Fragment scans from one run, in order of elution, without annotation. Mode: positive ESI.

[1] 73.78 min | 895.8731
564.673 : 13;
565.658 : 26;
579.588 : 11;
593.515 : 16;
594.596 : 16;
595.626 : 15;
596.720 : 15;
620.784 : 14;
621.686 : 26;
622.650 : 34;
636.750 : 12;
649.591 : 11;
835.763 : 17;
836.798 : 15;
837.808 : 19;
877.024 : 13;
877.908 : 100;
878.821 : 58

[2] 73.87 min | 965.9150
577.605 : 20;
578.565 : 67;
579.559 : 100;
580.556 : 58;
606.569 : 11;
607.601 : 19;
608.626 : 10;
635.678 : 10;
662.671 : 12;
663.676 : 33;
664.687 : 65;
665.697 : 94;
666.678 : 71;
690.719 : 38;
691.698 : 86;
692.679 : 73;
948.937 : 20;
965.919 : 38

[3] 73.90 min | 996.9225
170.863 : 47;
187.226 : 40;
246.986 : 48;
340.068 : 46;
342.304 : 47;
353.211 : 44;
438.149 : 43;
449.461 : 41;
481.565 : 48;
606.530 : 50;
691.646 : 62;
713.634 : 53;
745.518 : 100

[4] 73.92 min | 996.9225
507.683 : 5;
555.685 : 4;
627.726 : 8;
628.773 : 6;
647.731 : 37;
649.840 : 9;
650.771 : 21;
651.777 : 16;
697.846 : 5;
713.740 : 8;
723.769 : 22;
738.835 : 5;
739.846 : 6;
911.994 : 12;
936.798 : 6;
938.996 : 9;
979.061 : 27;
980.005 : 100

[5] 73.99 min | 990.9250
576.607 : 11;
577.611 : 11;
578.719 : 7;
603.615 : 18;
604.640 : 45;
605.644 : 49;
606.669 : 10;
607.662 : 9;
688.744 : 14;
689.773 : 40;
690.760 : 74;
691.758 : 100;
692.760 : 12;
693.838 : 16;
716.760 : 9;
717.772 : 16;
719.816 : 11;
974.069 : 23

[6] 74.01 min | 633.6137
149.073 : 14;
211.236 : 11;
219.190 : 10;
225.270 : 10;
267.208 : 11;
275.230 : 15;
295.337 : 9;
303.364 : 13;
309.337 : 10;
321.318 : 21;
333.350 : 11;
349.360 : 17;
359.436 : 62;
391.482 : 30;
559.717 : 10;
573.619 : 25;
615.664 : 100;
616.577 : 25

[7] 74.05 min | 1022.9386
611.621 : 5;
639.688 : 10;
673.821 : 5;
675.715 : 58;
676.768 : 4;
677.711 : 6;
721.752 : 13;
723.798 : 8;
1005.047 : 13;
1005.954 : 100

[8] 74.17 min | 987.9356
573.605 : 8;
577.657 : 6;
603.758 : 23;
604.642 : 32;
605.761 : 12;
606.677 : 8;
660.680 : 18;
686.774 : 9;
687.782 : 49;
688.739 : 100;
690.858 : 7;
714.820 : 6;
899.882 : 9;
928.060 : 12;
928.927 : 8;
953.163 : 7;
970.082 : 75;
970.974 : 59

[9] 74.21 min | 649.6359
155.172 : 7;
179.187 : 6;
225.195 : 7;
239.304 : 8;
248.233 : 8;
281.298 : 8;
297.287 : 8;
298.285 : 7;
347.423 : 8;
365.431 : 9;
373.397 : 31;
374.393 : 49;
375.465 : 33;
391.419 : 54;
392.394 : 100;
393.403 : 58;
593.438 : 9;
631.595 : 13

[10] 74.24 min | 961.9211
577.582 : 34;
578.593 : 48;
604.677 : 12;
605.714 : 16;
606.618 : 22;
634.752 : 13;
659.781 : 13;
660.754 : 28;
661.712 : 47;
662.690 : 82;
674.808 : 27;
687.761 : 26;
688.693 : 57;
690.739 : 11;
903.914 : 11;
927.012 : 32;
943.942 : 38;
944.920 : 100

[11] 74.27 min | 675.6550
211.181 : 10;
247.218 : 14;
275.257 : 9;
307.278 : 63;
323.313 : 14;
373.407 : 59;
374.437 : 46;
391.435 : 100;
392.434 : 87;
393.443 : 40;
401.486 : 20;
419.515 : 33;
615.683 : 12;
617.585 : 9;
639.719 : 12;
657.142 : 15;
657.743 : 66;
658.691 : 18

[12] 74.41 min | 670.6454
383.259 : 20;
426.821 : 11;
482.477 : 11;
552.541 : 13;
553.588 : 10;
583.838 : 17;
597.464 : 15;
610.683 : 32;
611.571 : 31;
612.713 : 48;
627.624 : 14;
628.608 : 11;
634.820 : 15;
635.719 : 14;
652.520 : 100;
653.492 : 94;
654.619 : 12;
662.247 : 12

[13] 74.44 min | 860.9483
183.981 : 21;
184.997 : 5;
563.647 : 5;
575.671 : 6;
604.101 : 6;
800.730 : 8;
825.921 : 6;
842.191 : 5;
843.041 : 34;
843.910 : 100;
844.605 : 6;
860.955 : 48

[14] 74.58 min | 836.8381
339.337 : 48;
353.406 : 20;
367.370 : 54;
395.430 : 22;
423.481 : 22;
507.603 : 100;
521.663 : 20;
535.591 : 66;
537.595 : 29;
549.558 : 26;
551.600 : 21;
563.637 : 65;
565.562 : 29;
577.626 : 24;
777.667 : 48;
778.700 : 49;
818.728 : 24;
819.845 : 29

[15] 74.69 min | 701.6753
163.107 : 6;
219.235 : 7;
233.201 : 9;
247.206 : 8;
261.311 : 7;
275.273 : 7;
289.286 : 10;
293.298 : 9;
307.320 : 10;
345.383 : 7;
349.341 : 7;
363.417 : 13;
373.406 : 50;
391.447 : 100;
401.471 : 43;
419.486 : 73;
683.634 : 27;
684.610 : 6

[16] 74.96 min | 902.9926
590.805 : 9;
591.780 : 5;
601.638 : 6;
603.627 : 100;
605.725 : 5;
629.716 : 5;
646.879 : 6;
843.843 : 6;
885.040 : 46;
886.034 : 83

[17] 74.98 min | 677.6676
365.303 : 10;
375.352 : 8;
491.482 : 8;
519.351 : 8;
547.528 : 8;
589.513 : 12;
603.507 : 17;
615.474 : 9;
617.513 : 35;
618.476 : 13;
619.516 : 18;
621.545 : 18;
633.513 : 10;
641.571 : 12;
642.532 : 12;
659.542 : 100;
660.639 : 71;
661.583 : 37

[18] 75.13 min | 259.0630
109.097 : 8;
133.028 : 9;
135.065 : 9;
147.106 : 6;
149.085 : 8;
156.944 : 18;
161.118 : 14;
173.046 : 9;
195.083 : 6;
198.200 : 7;
199.032 : 28;
201.157 : 11;
203.123 : 12;
215.137 : 12;
216.134 : 7;
217.151 : 19;
241.137 : 100;
242.099 : 18

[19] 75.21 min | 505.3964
309.255 : 4;
379.314 : 4;
417.341 : 7;
433.660 : 5;
445.278 : 26;
446.305 : 4;
447.234 : 21;
459.397 : 4;
461.445 : 10;
469.343 : 12;
470.234 : 5;
477.578 : 6;
486.747 : 10;
487.425 : 100;
488.363 : 28;
489.421 : 4;
496.927 : 26

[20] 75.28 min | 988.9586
575.550 : 6;
577.497 : 28;
603.597 : 33;
605.609 : 38;
631.738 : 6;
661.757 : 9;
687.685 : 46;
688.713 : 7;
689.702 : 100;
691.799 : 7;
704.848 : 6;
715.838 : 18;
717.807 : 7;
732.927 : 7;
928.861 : 7;
929.735 : 6;
970.985 : 25;
972.030 : 34

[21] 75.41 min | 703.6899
184.038 : 97;
253.229 : 8;
307.341 : 11;
335.367 : 24;
339.347 : 16;
340.391 : 13;
351.346 : 7;
364.291 : 51;
365.323 : 52;
391.468 : 27;
419.473 : 20;
615.673 : 7;
629.466 : 7;
643.647 : 17;
667.672 : 10;
685.673 : 100;
686.540 : 32;
695.218 : 10

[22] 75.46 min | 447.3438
85.039 : 26;
99.065 : 23;
141.064 : 84;
148.958 : 8;
289.123 : 100;
307.207 : 39;
429.389 : 8

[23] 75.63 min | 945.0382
645.730 : 5;
782.718 : 16;
783.749 : 9;
884.930 : 7;
885.798 : 10;
886.733 : 5;
909.945 : 5;
926.400 : 9;
927.218 : 36;
928.079 : 100;
945.035 : 54

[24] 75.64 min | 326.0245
222.993 : 8;
223.978 : 11;
224.978 : 53;
266.005 : 39;
266.989 : 100

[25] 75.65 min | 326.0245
230.157 : 4;
232.983 : 5;
251.195 : 5;
252.199 : 5;
263.241 : 5;
265.260 : 6;
266.023 : 100;
267.110 : 40;
268.201 : 11;
269.209 : 5;
283.298 : 4;
284.188 : 6;
291.295 : 6;
294.057 : 4;
307.232 : 38;
308.230 : 71;
309.238 : 17

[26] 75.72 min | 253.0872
59.001 : 12;
137.057 : 5;
138.146 : 10;
165.128 : 4;
168.936 : 12;
174.987 : 5;
177.003 : 5;
178.141 : 6;
192.968 : 57;
194.985 : 27;
196.100 : 31;
207.136 : 9;
210.913 : 100;
217.099 : 11;
235.146 : 89;
236.164 : 22

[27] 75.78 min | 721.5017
184.039 : 40;
272.314 : 16;
301.365 : 10;
338.351 : 16;
492.439 : 10;
559.935 : 10;
591.057 : 12;
597.595 : 18;
632.673 : 9;
661.356 : 62;
662.537 : 11;
663.472 : 24;
676.781 : 9;
685.568 : 15;
686.493 : 10;
702.826 : 18;
703.650 : 100;
704.629 : 38

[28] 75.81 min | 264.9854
221.992 : 17;
222.976 : 100;
223.978 : 33;
224.978 : 6;
247.241 : 10;
247.971 : 6;
264.986 : 70

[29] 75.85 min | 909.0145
184.073 : 100;
283.018 : 9;
400.995 : 15;
603.531 : 5;
605.552 : 8;
606.545 : 5;
607.562 : 9;
625.509 : 4;
627.532 : 9;
635.584 : 6;
674.941 : 14;
850.953 : 4

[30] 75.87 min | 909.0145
606.641 : 15;
607.753 : 22;
608.709 : 7;
625.563 : 18;
626.616 : 8;
627.639 : 28;
635.792 : 9;
649.748 : 19;
653.742 : 5;
663.844 : 7;
823.911 : 7;
824.830 : 8;
848.796 : 9;
849.898 : 17;
851.029 : 100;
851.936 : 8;
890.795 : 17;
891.911 : 16

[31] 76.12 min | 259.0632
90.114 : 8;
137.116 : 8;
147.159 : 10;
156.985 : 19;
160.925 : 13;
163.185 : 9;
173.174 : 9;
175.192 : 7;
176.133 : 13;
177.081 : 29;
185.118 : 9;
199.033 : 24;
214.187 : 7;
216.205 : 13;
217.107 : 38;
231.218 : 9;
241.192 : 100;
242.227 : 12

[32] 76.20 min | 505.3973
393.440 : 5;
417.367 : 8;
420.038 : 9;
429.441 : 6;
431.339 : 5;
443.489 : 14;
445.276 : 33;
446.325 : 6;
447.296 : 24;
448.250 : 10;
461.513 : 6;
462.388 : 7;
463.404 : 9;
469.449 : 10;
487.492 : 100;
488.484 : 28;
496.971 : 19;
497.579 : 5

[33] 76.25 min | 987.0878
577.655 : 6;
603.664 : 23;
633.556 : 7;
663.931 : 7;
687.717 : 52;
713.557 : 7;
782.729 : 11;
783.729 : 11;
814.987 : 10;
902.181 : 11;
926.388 : 14;
927.036 : 17;
929.329 : 13;
952.220 : 11;
968.966 : 43;
970.010 : 100;
970.876 : 8;
978.240 : 6

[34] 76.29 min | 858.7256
184.014 : 100;
622.854 : 4;
773.690 : 7;
798.888 : 8;
799.751 : 9;
800.946 : 7;
840.998 : 17;
841.778 : 8

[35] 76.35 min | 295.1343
109.077 : 5;
123.098 : 7;
137.014 : 5;
179.001 : 11;
181.148 : 6;
182.934 : 6;
197.178 : 6;
221.092 : 4;
233.131 : 5;
235.113 : 25;
237.111 : 27;
249.166 : 6;
251.177 : 6;
253.121 : 8;
259.167 : 17;
267.195 : 7;
277.223 : 100;
278.198 : 12

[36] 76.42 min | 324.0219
180.034 : 11;
222.275 : 6;
235.155 : 6;
238.958 : 8;
261.194 : 6;
264.097 : 70;
265.049 : 51;
266.038 : 10;
268.213 : 6;
278.223 : 16;
279.171 : 6;
280.198 : 8;
281.104 : 8;
282.217 : 14;
289.242 : 6;
305.284 : 63;
306.222 : 100;
307.157 : 31

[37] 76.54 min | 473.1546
194.971 : 7;
236.982 : 100;
385.214 : 5;
399.269 : 5;
413.305 : 10;
415.195 : 7;
417.190 : 67;
429.448 : 4;
437.252 : 4;
454.425 : 7;
455.360 : 25;
456.316 : 8

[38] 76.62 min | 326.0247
222.993 : 5;
223.977 : 7;
224.978 : 33;
266.005 : 42;
266.988 : 100

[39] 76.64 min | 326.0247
123.078 : 4;
181.058 : 6;
193.093 : 4;
211.177 : 6;
223.262 : 4;
238.202 : 9;
241.240 : 4;
265.128 : 16;
265.997 : 100;
266.991 : 39;
268.174 : 5;
269.096 : 4;
283.230 : 4;
284.218 : 9;
291.312 : 6;
307.294 : 29;
308.254 : 51;
309.203 : 26

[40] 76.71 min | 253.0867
59.035 : 9;
123.088 : 6;
138.081 : 15;
153.164 : 4;
168.989 : 10;
178.148 : 6;
179.114 : 6;
189.218 : 5;
193.059 : 71;
195.041 : 28;
196.136 : 29;
211.033 : 100;
217.173 : 5;
225.166 : 6;
235.160 : 99;
236.164 : 20

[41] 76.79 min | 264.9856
221.992 : 16;
222.976 : 100;
223.978 : 31;
224.979 : 5;
247.241 : 10;
247.971 : 5;
264.986 : 77

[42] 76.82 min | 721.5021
184.073 : 100;
185.076 : 11

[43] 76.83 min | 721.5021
184.027 : 60;
463.439 : 14;
573.409 : 14;
597.604 : 38;
603.205 : 19;
623.670 : 15;
636.436 : 19;
637.253 : 36;
647.488 : 19;
660.974 : 21;
661.654 : 79;
662.577 : 19;
663.495 : 40;
679.577 : 17;
685.653 : 27;
702.806 : 40;
703.646 : 100;
704.692 : 41

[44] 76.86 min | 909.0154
146.982 : 6;
184.073 : 100;
283.019 : 10;
400.995 : 17;
603.533 : 8;
605.550 : 10;
625.512 : 9;
627.524 : 8;
674.945 : 20;
764.852 : 7;
850.974 : 10

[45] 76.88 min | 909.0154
523.490 : 4;
599.605 : 5;
606.589 : 6;
607.635 : 19;
625.557 : 17;
626.584 : 10;
627.655 : 18;
635.749 : 6;
649.723 : 11;
653.690 : 4;
823.868 : 10;
824.745 : 10;
848.956 : 9;
849.755 : 33;
850.963 : 100;
890.465 : 5;
891.176 : 10;
891.953 : 15

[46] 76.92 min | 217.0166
111.099 : 6;
114.097 : 6;
115.044 : 6;
155.093 : 17;
156.063 : 6;
157.035 : 100;
173.033 : 32;
175.090 : 12;
189.145 : 6;
199.123 : 43;
200.097 : 5

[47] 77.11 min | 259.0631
137.054 : 10;
156.945 : 26;
161.118 : 11;
169.054 : 10;
175.138 : 16;
177.057 : 10;
189.135 : 14;
198.164 : 9;
199.031 : 60;
202.143 : 9;
213.220 : 15;
215.202 : 19;
216.272 : 25;
217.050 : 85;
223.184 : 13;
231.232 : 20;
241.119 : 100;
242.108 : 74

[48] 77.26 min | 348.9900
95.085 : 100;
97.100 : 44;
109.101 : 42;
116.967 : 86;
123.079 : 54;
123.117 : 48;
126.854 : 36;
133.102 : 39;
135.118 : 46;
149.132 : 50;
179.027 : 46;
182.839 : 62;
261.146 : 64;
264.780 : 80;
315.327 : 40;
330.242 : 40;
330.274 : 36;
331.248 : 39

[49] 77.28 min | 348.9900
195.172 : 10;
205.155 : 5;
261.193 : 6;
266.884 : 10;
288.241 : 7;
289.100 : 17;
290.191 : 6;
291.199 : 15;
293.093 : 6;
303.341 : 7;
305.212 : 10;
306.273 : 5;
307.141 : 8;
313.309 : 6;
321.341 : 5;
330.301 : 10;
331.242 : 100;
332.206 : 11

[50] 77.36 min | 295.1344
123.062 : 7;
177.085 : 7;
179.091 : 13;
193.073 : 5;
195.188 : 5;
207.127 : 8;
221.090 : 7;
235.077 : 27;
237.098 : 26;
238.158 : 6;
239.131 : 7;
249.224 : 9;
251.109 : 5;
252.214 : 6;
253.197 : 11;
259.202 : 11;
277.169 : 100;
278.129 : 16

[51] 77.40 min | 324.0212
179.032 : 18;
179.976 : 15;
235.203 : 12;
239.185 : 9;
263.234 : 9;
264.031 : 74;
265.047 : 56;
266.108 : 30;
267.099 : 9;
278.248 : 8;
279.232 : 14;
280.068 : 8;
281.120 : 10;
282.182 : 14;
288.263 : 15;
305.215 : 54;
306.185 : 100;
307.172 : 25

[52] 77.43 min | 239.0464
116.967 : 42;
117.971 : 18;
138.000 : 43;
162.000 : 20;
179.026 : 71;
180.994 : 28;
182.153 : 11;
195.036 : 44;
196.039 : 100;
197.040 : 53;
222.185 : 4

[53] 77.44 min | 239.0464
133.112 : 6;
178.060 : 5;
179.046 : 100;
181.075 : 5;
182.111 : 12;
195.055 : 24;
196.045 : 59;
197.018 : 41;
221.201 : 41;
222.181 : 11

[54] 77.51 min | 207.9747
125.070 : 3;
148.111 : 1;
151.124 : 1;
164.994 : 1;
165.101 : 1;
166.086 : 4;
182.136 : 1;
190.122 : 2;
190.158 : 1;
191.068 : 1;
207.975 : 100

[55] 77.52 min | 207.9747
96.064 : 12;
109.068 : 11;
110.136 : 21;
110.988 : 12;
123.149 : 14;
125.121 : 12;
136.073 : 19;
148.056 : 20;
150.109 : 16;
151.091 : 35;
165.163 : 36;
166.100 : 54;
167.050 : 19;
172.073 : 12;
180.151 : 32;
190.125 : 100;
191.018 : 49;
193.040 : 12

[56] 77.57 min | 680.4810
429.052 : 6;
557.472 : 7;
595.279 : 34;
596.098 : 10;
608.605 : 7;
617.435 : 6;
618.383 : 6;
620.553 : 32;
621.567 : 14;
622.862 : 42;
624.445 : 41;
636.996 : 9;
643.904 : 6;
644.801 : 7;
645.592 : 7;
661.515 : 6;
662.564 : 100;
663.592 : 39

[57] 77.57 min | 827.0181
106.122 : 7;
129.103 : 7;
146.982 : 11;
184.073 : 100;
216.171 : 8;
222.013 : 41;
242.304 : 7;
311.337 : 7;
453.141 : 7;
471.362 : 8;
549.489 : 10;
570.948 : 12;
605.539 : 8;
621.611 : 13;
660.214 : 8;
710.906 : 10;
767.589 : 58;
768.585 : 16

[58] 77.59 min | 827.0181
545.519 : 8;
552.569 : 8;
570.947 : 13;
571.648 : 21;
573.582 : 8;
599.673 : 9;
721.508 : 9;
725.655 : 9;
742.132 : 9;
742.784 : 10;
766.019 : 10;
767.618 : 100;
768.937 : 86;
769.766 : 21;
783.660 : 8;
791.394 : 8;
808.848 : 22;
809.819 : 23

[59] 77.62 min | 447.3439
85.013 : 27;
99.032 : 21;
141.007 : 85;
148.914 : 7;
289.058 : 100;
307.129 : 35;
429.335 : 6

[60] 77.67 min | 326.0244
98.984 : 12;
153.069 : 4;
223.994 : 40;
224.978 : 56;
233.035 : 7;
249.974 : 20;
266.005 : 14;
266.985 : 100;
267.007 : 36;
267.992 : 9

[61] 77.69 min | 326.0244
133.035 : 7;
137.041 : 8;
183.066 : 10;
197.115 : 11;
221.148 : 6;
239.270 : 5;
245.141 : 8;
250.959 : 32;
253.212 : 8;
266.153 : 4;
267.072 : 100;
268.209 : 6;
269.096 : 14;
285.144 : 6;
291.236 : 5;
308.386 : 8;
309.282 : 34;
310.304 : 8

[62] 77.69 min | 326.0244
222.993 : 8;
223.978 : 14;
224.978 : 73;
266.005 : 37;
266.989 : 100

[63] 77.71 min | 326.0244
181.142 : 6;
182.196 : 6;
238.259 : 6;
252.267 : 4;
265.169 : 9;
266.054 : 100;
267.057 : 35;
268.201 : 9;
269.263 : 6;
284.256 : 4;
289.266 : 5;
291.273 : 6;
307.241 : 28;
308.261 : 55;
309.253 : 12

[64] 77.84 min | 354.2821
102.983 : 100;
175.005 : 52;
294.317 : 8;
336.226 : 22;
337.210 : 32

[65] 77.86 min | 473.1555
103.075 : 9;
104.992 : 6;
116.968 : 7;
195.036 : 97;
237.082 : 69;
253.141 : 4;
296.943 : 5;
361.157 : 33;
417.218 : 100

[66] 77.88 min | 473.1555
195.012 : 5;
237.019 : 100;
391.012 : 4;
413.345 : 14;
415.181 : 8;
417.244 : 59;
454.371 : 8;
455.365 : 28;
456.330 : 9

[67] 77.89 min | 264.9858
221.992 : 11;
222.976 : 100;
223.978 : 20;
247.241 : 6;
264.986 : 77

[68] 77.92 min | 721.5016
184.073 : 100;
185.076 : 8;
338.377 : 27;
339.380 : 4;
400.995 : 7;
566.622 : 11;
567.624 : 11;
576.637 : 5;
632.700 : 7

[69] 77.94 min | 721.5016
184.118 : 28;
566.761 : 88;
567.808 : 95;
576.904 : 19;
580.678 : 14;
595.595 : 17;
597.642 : 32;
632.847 : 38;
636.361 : 19;
639.321 : 15;
640.185 : 18;
647.556 : 19;
661.489 : 72;
662.226 : 15;
663.257 : 33;
702.766 : 26;
703.700 : 100;
704.625 : 48

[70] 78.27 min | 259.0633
134.993 : 9;
156.924 : 43;
175.070 : 10;
177.061 : 21;
185.099 : 14;
198.207 : 9;
199.230 : 44;
201.102 : 19;
212.957 : 9;
215.130 : 15;
216.192 : 16;
217.032 : 80;
223.132 : 8;
224.079 : 12;
231.132 : 10;
240.136 : 22;
241.088 : 100;
242.186 : 31

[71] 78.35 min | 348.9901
151.021 : 5;
186.961 : 10;
195.070 : 7;
231.041 : 5;
235.135 : 5;
261.213 : 8;
264.161 : 5;
265.237 : 7;
267.027 : 9;
275.166 : 8;
289.067 : 26;
291.026 : 19;
305.350 : 5;
307.162 : 14;
313.226 : 5;
330.168 : 15;
331.199 : 100;
332.184 : 13

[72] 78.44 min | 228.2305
88.090 : 10;
114.092 : 9;
126.074 : 5;
128.002 : 98;
142.150 : 13;
156.075 : 8;
166.188 : 9;
167.948 : 93;
169.117 : 12;
170.076 : 55;
171.034 : 6;
178.082 : 6;
182.202 : 14;
186.092 : 32;
186.977 : 64;
187.965 : 12;
210.147 : 100;
211.176 : 61

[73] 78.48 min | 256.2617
88.126 : 6;
123.080 : 5;
137.159 : 6;
137.980 : 7;
168.106 : 6;
182.091 : 5;
183.221 : 7;
195.116 : 5;
196.194 : 30;
198.160 : 11;
210.195 : 18;
211.131 : 5;
212.022 : 8;
213.194 : 7;
214.167 : 14;
220.220 : 10;
238.150 : 100;
239.124 : 72

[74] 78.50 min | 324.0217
222.976 : 19;
264.002 : 44;
264.986 : 100

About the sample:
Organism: Homo sapiens
Acquired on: LTQ Orbitrap Velos
Study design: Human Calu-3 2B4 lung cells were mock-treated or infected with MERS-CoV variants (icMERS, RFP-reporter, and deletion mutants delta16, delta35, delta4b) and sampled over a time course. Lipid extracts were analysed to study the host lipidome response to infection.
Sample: time: 3 hours; treatment: MERS-CoV expressing RFP infection; method: lipidomics, positive mode; material: Calu-3 2B4 cells
Project: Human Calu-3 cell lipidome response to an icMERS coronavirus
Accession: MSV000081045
